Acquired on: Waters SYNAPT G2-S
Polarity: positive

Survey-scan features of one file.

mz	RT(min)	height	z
136.932	8.00	7.5e3	-
520.331	8.00	1.3e3	-
488.359	8.03	2.3e3	-
177.111	8.03	2.0e3	-
432.278	8.03	1.3e3	-
1083.552	8.05	8.0e3	-
675.199	8.05	5.3e3	-
196.878	8.07	5.8e3	-
628.379	8.08	1.6e3	-
121.040	8.08	1.5e3	-
493.313	8.08	1.2e3	-
437.312	8.10	1.1e3	-
180.904	8.13	1.4e3	-
520.330	8.20	1.4e3	-
361.365	8.20	1.1e3	-
731.122	8.22	2.9e3	-
444.332	8.22	1.4e3	-
564.357	8.23	1.2e3	-
349.182	8.25	1.9e3	-
191.023	8.25	1.3e3	-
399.249	8.25	1.2e3	-
280.096	8.30	2.0e3	-
444.329	8.40	1.3e3	-
177.112	8.40	1.2e3	-
321.133	8.47	2.6e3	-
121.040	8.47	1.7e3	-
156.962	8.48	5.3e3	-
160.901	8.48	1.6e3	-
476.304	8.50	1.4e3	-
732.134	8.52	1.4e3	-
219.175	8.55	1.3e3	-
321.253	8.55	1.3e3	-
415.251	8.57	1.2e3	-
177.112	8.59	1.1e3	-
130.159	8.62	1.3e3	-
650.391	8.62	1.3e3	-
576.407	8.64	1.1e3	-
1084.545	8.67	3.0e3	-
334.337	8.71	1.1e3	-
564.354	8.72	1.2e3	-
269.186	8.72	1.2e3	-
217.105	8.74	1.5e3	-
520.329	8.74	1.3e3	-
444.330	8.76	1.5e3	-
625.280	8.80	1.1e3	-
228.090	8.84	1.5e3	-
324.253	8.87	1.7e3	-
553.313	8.91	1.4e3	-
160.902	8.96	1.2e3	-
393.208	8.98	1.2e3	-
343.295	8.99	1.5e3	-
585.285	8.99	1.2e3	-
672.405	9.01	9.8e2	-
731.133	9.11	4.6e3	-
269.186	9.16	1.1e3	-
283.175	9.21	1.6e3	-
217.105	9.28	1.2e3	-
606.368	9.31	1.1e3	-
476.305	9.33	1.3e3	-
228.090	9.35	1.4e3	-
520.330	9.35	1.3e3	-
324.253	9.38	1.3e3	-
393.209	9.38	1.1e3	-
375.097	9.43	1.7e3	-
343.295	9.43	1.3e3	-
672.406	9.51	1.1e3	-
650.393	9.53	1.6e3	-
497.232	9.55	1.9e3	-
269.187	9.60	2.3e3	-
130.160	9.60	8.8e2	-
182.988	9.63	1.9e3	-
453.203	9.63	1.7e3	-
415.253	9.63	1.2e3	-
625.281	9.68	1.5e3	-
194.119	9.70	5.3e3	-
261.130	9.70	2.7e3	-
628.381	9.70	1.4e3	-
758.218	9.72	2.2e3	1
585.286	9.72	1.6e3	-
476.305	9.72	1.4e3	-
822.747	9.74	1.8e3	-
537.487	9.74	1.5e3	-
796.728	9.75	3.3e3	-
523.471	9.75	1.2e3	-
794.717	9.77	2.0e3	-
551.501	9.77	1.4e3	-
133.085	9.82	5.9e3	-
532.382	9.82	3.1e3	-
509.287	9.83	3.6e3	-
300.289	9.85	4.0e3	-
437.312	9.85	2.9e3	-
409.281	9.87	6.8e3	-
268.264	9.87	3.7e3	-
179.034	9.88	5.2e3	-
246.222	9.88	5.0e3	-
231.252	9.88	4.9e3	-
118.087	9.90	5.8e3	-
794.263	9.94	4.1e3	-
681.491	9.94	3.4e3	-
284.295	9.94	3.3e3	-
413.265	9.95	8.0e3	-
1080.792	9.95	6.3e3	1
328.357	9.95	6.1e3	-
904.689	9.95	5.9e3	1
948.713	9.95	5.0e3	-
1124.822	9.95	4.8e3	1
1168.843	9.95	4.6e3	1
176.876	9.95	4.4e3	-
816.637	9.95	4.4e3	-
772.611	9.95	4.3e3	-
780.247	9.95	4.3e3	-
1057.694	9.95	3.9e3	-
725.517	9.95	3.2e3	-
367.108	9.95	2.9e3	-
1189.782	9.95	2.7e3	-
705.489	9.95	2.6e3	-
754.210	9.97	7.8e3	-
860.665	9.97	4.8e3	-
793.543	9.97	3.7e3	-
596.507	9.97	3.7e3	-
411.372	9.99	6.1e3	-
509.321	9.99	4.3e3	-
419.314	9.99	4.1e3	-
885.304	9.99	4.1e3	-
693.465	9.99	4.0e3	-
925.622	9.99	4.0e3	-
133.086	9.99	3.6e3	-
684.558	9.99	3.5e3	-
300.326	10.00	5.6e3	-
416.372	10.00	5.1e3	-
471.285	10.00	4.5e3	-
372.346	10.00	4.0e3	-
332.299	10.02	7.6e3	-
346.346	10.02	6.7e3	-
298.347	10.02	6.3e3	-
376.356	10.02	5.2e3	-
362.305	10.02	4.1e3	-
1027.645	10.02	4.1e3	1
304.582	10.02	3.5e3	-
332.999	10.04	8.1e3	-
318.316	10.04	7.9e3	-
304.620	10.04	5.3e3	-
330.316	10.04	3.9e3	-
443.232	10.06	6.6e3	-
707.485	10.06	4.7e3	-
408.361	10.06	4.5e3	-
364.321	10.06	3.3e3	-
228.269	10.06	3.2e3	-
374.377	10.06	2.6e3	-
316.299	10.06	2.0e3	-
519.137	10.07	7.5e3	1
735.515	10.07	7.5e3	1
714.585	10.07	6.6e3	-
248.238	10.07	6.0e3	-
400.378	10.07	5.7e3	-
728.595	10.07	5.7e3	1
478.320	10.07	5.3e3	-
923.207	10.07	5.2e3	1
242.284	10.07	4.7e3	-
685.449	10.07	3.7e3	-
1081.261	10.07	3.6e3	-
442.324	10.07	2.8e3	-
369.383	10.09	7.2e3	-
577.420	10.09	6.9e3	-
749.527	10.09	6.8e3	1
1033.763	10.09	6.7e3	1
214.253	10.09	6.4e3	-
700.567	10.09	5.1e3	-
943.304	10.09	4.0e3	-
659.425	10.09	3.7e3	-
563.402	10.09	3.6e3	-
504.107	10.09	3.5e3	-
505.105	10.09	3.4e3	-
300.289	10.09	2.2e3	-
314.341	10.11	8.8e3	-
689.476	10.11	8.6e3	-
603.437	10.11	6.9e3	-
777.561	10.11	6.3e3	-
902.278	10.11	6.0e3	1
455.335	10.11	5.9e3	-
565.421	10.11	5.1e3	-
593.413	10.11	4.5e3	-
686.556	10.11	4.5e3	-
765.486	10.11	4.2e3	-
547.399	10.11	3.0e3	-
469.350	10.12	8.2e3	-
1019.783	10.12	7.2e3	1
617.451	10.12	6.2e3	-
742.615	10.12	6.0e3	-
366.408	10.12	5.6e3	-
729.507	10.12	4.9e3	-
573.487	10.12	3.8e3	-
561.486	10.15	8.6e3	-
285.242	10.15	8.1e3	-
483.365	10.15	7.3e3	-
971.653	10.15	7.1e3	1
652.547	10.15	6.4e3	1
896.659	10.15	6.3e3	-
704.518	10.15	6.2e3	-
656.541	10.15	6.0e3	-
